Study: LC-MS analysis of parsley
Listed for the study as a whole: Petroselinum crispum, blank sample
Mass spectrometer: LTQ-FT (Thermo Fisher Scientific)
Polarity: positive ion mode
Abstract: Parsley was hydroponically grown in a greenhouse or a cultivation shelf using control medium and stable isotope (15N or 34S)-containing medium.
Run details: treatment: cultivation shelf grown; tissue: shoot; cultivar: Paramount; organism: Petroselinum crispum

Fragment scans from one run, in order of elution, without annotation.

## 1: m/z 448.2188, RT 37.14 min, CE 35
{199.9226, 10}
{209.2033, 8}
{246.8308, 21}
{259.1518, 42}
{267.2250, 9}
{281.3394, 11}
{286.2191, 15}
{290.1177, 9}
{295.1078, 17}
{301.2640, 10}
{315.2763, 15}
{316.2261, 18}
{316.8800, 14}
{319.0746, 9}
{327.7084, 22}
{329.3293, 14}
{342.9373, 10}
{345.0894, 17}
{394.4335, 12}
{400.4752, 12}
{404.2847, 13}
{412.4730, 24}
{428.1167, 21}
{429.3030, 23}
{430.2757, 100}
{431.3375, 19}
{432.8180, 19}
{434.8597, 10}

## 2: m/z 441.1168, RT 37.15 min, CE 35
{192.0312, 3}
{240.2303, 5}
{245.0721, 4}
{255.0497, 4}
{263.0959, 3}
{287.1784, 3}
{298.8638, 3}
{301.9486, 3}
{309.1796, 100}
{311.2888, 2}
{319.3949, 4}
{326.8106, 4}
{353.2293, 4}
{360.3104, 3}
{366.1032, 2}
{374.1667, 5}
{377.2543, 4}
{385.9821, 4}
{393.1177, 5}
{395.3103, 6}
{396.3141, 26}
{397.3615, 15}
{404.1629, 3}
{405.2306, 15}
{410.2073, 3}
{411.0880, 3}
{412.4527, 3}
{423.4322, 21}

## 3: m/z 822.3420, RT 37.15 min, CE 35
{264.3164, 9}
{295.0355, 12}
{364.1760, 10}
{504.4202, 10}
{582.4371, 7}
{620.8309, 10}
{631.0471, 14}
{648.6793, 7}
{666.6373, 16}
{673.4139, 10}
{690.4797, 10}
{696.2233, 9}
{718.1644, 26}
{740.8986, 25}
{748.6412, 48}
{751.7928, 100}
{752.4844, 46}
{755.0208, 9}
{765.6503, 21}
{775.7779, 23}
{778.3342, 18}
{779.7376, 41}
{788.7151, 13}
{804.7419, 53}
{805.4880, 23}
{806.5992, 10}
{812.6568, 21}
{814.1996, 23}

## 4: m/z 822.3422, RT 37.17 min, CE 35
{419.3218, 70}
{425.3007, 37}
{503.2679, 43}
{544.4080, 23}
{552.4388, 29}
{564.6710, 15}
{596.5270, 29}
{606.1651, 43}
{621.2901, 59}
{689.5571, 43}
{690.4896, 77}
{692.4390, 48}
{706.3112, 43}
{768.9545, 100}
{778.4434, 77}
{803.5765, 98}
{804.4102, 29}

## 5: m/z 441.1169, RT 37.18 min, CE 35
{138.1272, 2}
{175.0693, 3}
{217.2701, 2}
{239.7979, 3}
{243.2949, 3}
{279.1513, 3}
{290.3180, 2}
{307.2245, 2}
{309.1355, 100}
{326.8157, 6}
{354.2502, 3}
{357.4380, 3}
{367.8277, 7}
{373.0999, 2}
{375.2400, 6}
{376.9211, 2}
{385.9487, 6}
{396.2030, 8}
{404.2013, 2}
{405.3260, 12}
{411.5057, 4}
{422.4022, 10}
{423.3348, 19}

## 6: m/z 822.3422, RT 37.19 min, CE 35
{271.1508, 17}
{319.3213, 22}
{335.3798, 11}
{377.2582, 24}
{500.8921, 20}
{559.5932, 20}
{599.2210, 41}
{621.8435, 30}
{636.5507, 15}
{641.4563, 16}
{653.5552, 15}
{665.6763, 52}
{690.3839, 18}
{691.3538, 16}
{711.7075, 31}
{714.1848, 13}
{717.6586, 35}
{733.2236, 21}
{750.0275, 53}
{751.4901, 100}
{752.2330, 40}
{778.2278, 24}
{779.2151, 32}
{804.2308, 12}
{805.1848, 49}
{806.4523, 18}
{808.1983, 22}
{814.0739, 20}

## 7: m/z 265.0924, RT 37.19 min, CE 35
{83.8879, 3}
{90.9536, 2}
{145.0537, 4}
{156.9604, 3}
{163.1322, 4}
{175.0281, 8}
{228.9824, 16}
{247.1433, 100}

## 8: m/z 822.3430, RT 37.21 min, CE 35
{312.2755, 5}
{327.2883, 4}
{393.2673, 7}
{425.0620, 4}
{438.7202, 9}
{553.3365, 5}
{580.7902, 10}
{615.8994, 6}
{621.6331, 5}
{631.7197, 8}
{638.3570, 7}
{732.9166, 14}
{748.2582, 26}
{751.7798, 100}
{765.7103, 8}
{772.6221, 13}
{774.7824, 11}
{778.3464, 5}
{779.4067, 44}
{804.1605, 11}
{805.5234, 15}
{812.6694, 19}

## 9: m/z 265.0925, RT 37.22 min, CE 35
{83.9491, 2}
{91.0199, 3}
{145.1443, 4}
{163.1015, 4}
{175.1000, 5}
{210.9446, 3}
{219.1341, 2}
{229.0131, 13}
{235.2415, 2}
{237.0679, 2}
{247.0566, 100}

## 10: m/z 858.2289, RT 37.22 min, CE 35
{294.1673, 8}
{325.9832, 13}
{414.0901, 6}
{421.1161, 11}
{424.1730, 12}
{426.1543, 37}
{450.0968, 14}
{456.0781, 73}
{518.4096, 12}
{558.5228, 12}
{568.2560, 6}
{588.0896, 100}
{655.7490, 12}
{656.9617, 11}
{681.3000, 15}
{726.2096, 10}
{752.1496, 8}
{782.3355, 8}
{785.5917, 7}
{795.4460, 6}
{811.3276, 6}
{812.8193, 18}
{839.2679, 11}
{840.5704, 10}

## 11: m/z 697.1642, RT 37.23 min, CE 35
{287.1041, 100}
{329.2232, 6}
{449.1748, 60}
{517.1921, 7}
{535.0601, 21}

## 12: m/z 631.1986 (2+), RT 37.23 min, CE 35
{222.9970, 4}
{295.1363, 7}
{325.2408, 2}
{364.1801, 6}
{376.2106, 5}
{429.9995, 100}
{430.7083, 5}
{455.2339, 12}
{457.1529, 73}
{496.0951, 19}
{498.5269, 2}
{564.5122, 4}
{565.1408, 11}
{577.0651, 6}
{586.1246, 3}
{589.1869, 7}
{613.4621, 2}
{648.9830, 4}
{726.9212, 6}
{769.0223, 3}
{858.3360, 12}
{859.0439, 38}
